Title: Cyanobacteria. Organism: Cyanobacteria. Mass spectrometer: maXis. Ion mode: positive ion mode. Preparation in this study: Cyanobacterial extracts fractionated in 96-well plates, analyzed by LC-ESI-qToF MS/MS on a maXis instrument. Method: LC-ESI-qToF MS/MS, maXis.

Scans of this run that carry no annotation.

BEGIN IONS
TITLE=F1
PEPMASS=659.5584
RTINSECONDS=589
657.4617 36
657.3701 42
656.5449 34
642.2712 46
641.2689 73
619.2933 34
609.2523 38
600.2670 100
599.2615 41
587.2634 48
586.2495 57
585.2539 77
583.2656 36
557.2470 33
537.2216 33
526.1996 40
521.2014 62
500.2156 33
END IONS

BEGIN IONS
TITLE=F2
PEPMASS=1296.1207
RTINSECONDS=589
662.2997 5
661.2899 6
660.2875 63
659.2833 100
659.1209 4
638.3030 6
430.9353 4
344.9790 4
153.1103 5
110.0642 4
END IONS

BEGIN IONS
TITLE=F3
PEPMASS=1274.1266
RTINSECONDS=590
1238.6577 9
771.1327 8
730.3650 8
639.3025 10
638.3085 58
638.2463 8
637.3048 100
637.2413 8
636.4630 9
623.2889 12
620.2909 10
619.2932 22
559.2781 11
426.0666 8
292.2268 8
267.1382 9
226.9506 12
99.0421 8
END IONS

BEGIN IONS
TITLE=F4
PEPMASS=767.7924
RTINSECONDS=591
765.5682 25
765.4976 51
764.6438 40
764.5058 42
601.4373 28
545.4416 26
517.2802 42
510.2757 28
500.3792 24
500.3213 28
492.2639 46
491.2579 100
473.3140 24
337.2423 38
314.2727 36
313.2758 37
226.9485 35
216.1813 23
END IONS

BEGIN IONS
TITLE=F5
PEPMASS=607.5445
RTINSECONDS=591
605.4207 21
605.2805 26
576.8879 18
575.2561 24
548.2735 34
547.2698 100
519.2349 32
506.2495 19
505.2213 23
487.2507 18
473.2432 19
462.2359 21
384.3341 18
372.1902 18
264.2672 18
263.1200 33
217.1567 20
157.0599 19
END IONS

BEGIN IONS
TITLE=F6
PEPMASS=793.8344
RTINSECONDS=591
791.4722 100
790.6409 46
790.5193 45
789.5290 46
727.4517 50
585.4518 48
517.2745 62
505.2516 42
495.2956 62
463.2733 48
397.2478 46
337.2773 66
283.2093 48
239.1762 54
226.9501 91
184.0750 89
181.0895 47
97.0283 48
END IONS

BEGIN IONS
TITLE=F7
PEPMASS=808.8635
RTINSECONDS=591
806.5094 100
805.5084 97
804.4955 17
788.4883 21
760.4690 34
759.4651 34
720.4385 19
719.4387 15
718.4180 25
705.4070 17
679.4398 15
677.4213 18
569.3307 17
567.3175 25
495.2964 21
315.1004 17
301.0878 19
185.0397 22
END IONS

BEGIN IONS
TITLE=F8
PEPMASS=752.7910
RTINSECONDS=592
749.4785 18
733.5030 17
712.3933 17
711.3736 20
710.3951 20
709.3773 29
615.5170 22
614.5123 21
565.3576 18
564.3578 41
563.3563 100
539.3391 23
538.3487 45
537.3378 80
447.2997 18
329.2327 18
313.2736 20
216.1425 34
END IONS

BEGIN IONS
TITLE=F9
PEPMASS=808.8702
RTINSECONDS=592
806.5156 80
805.5095 100
789.5176 15
760.4599 28
720.4297 24
719.4354 45
717.4514 14
706.3957 15
705.4551 13
691.4348 13
677.4210 22
597.3558 14
498.3157 13
495.2944 13
469.2817 15
416.2891 16
243.0873 21
184.0693 14
END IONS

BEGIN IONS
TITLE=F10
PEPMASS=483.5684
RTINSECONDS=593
481.5496 67
481.3193 38
481.2659 100
480.5463 79
466.4254 53
453.3080 56
451.4331 31
441.2889 29
431.4254 32
423.4198 28
418.3415 35
394.0530 35
387.2726 31
291.9333 30
236.2464 32
155.0660 33
141.0721 37
137.1318 40
END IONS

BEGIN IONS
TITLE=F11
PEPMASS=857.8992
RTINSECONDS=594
855.5266 100
841.5322 22
839.5333 29
788.5024 22
769.4523 67
767.4566 21
745.4720 25
728.4477 21
689.3819 21
631.3438 25
618.3337 22
553.3015 21
545.3145 30
519.3012 30
383.1290 20
315.1117 23
243.0899 21
184.0754 27
END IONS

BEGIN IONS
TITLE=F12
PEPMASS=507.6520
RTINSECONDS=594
505.3818 81
505.3263 100
504.5488 47
500.3560 53
427.3268 44
374.7048 48
373.2109 55
371.1576 78
352.1664 55
329.2433 48
320.1966 48
306.8927 49
254.2435 45
254.1532 79
227.0546 46
193.1652 44
165.1590 56
133.0957 49
END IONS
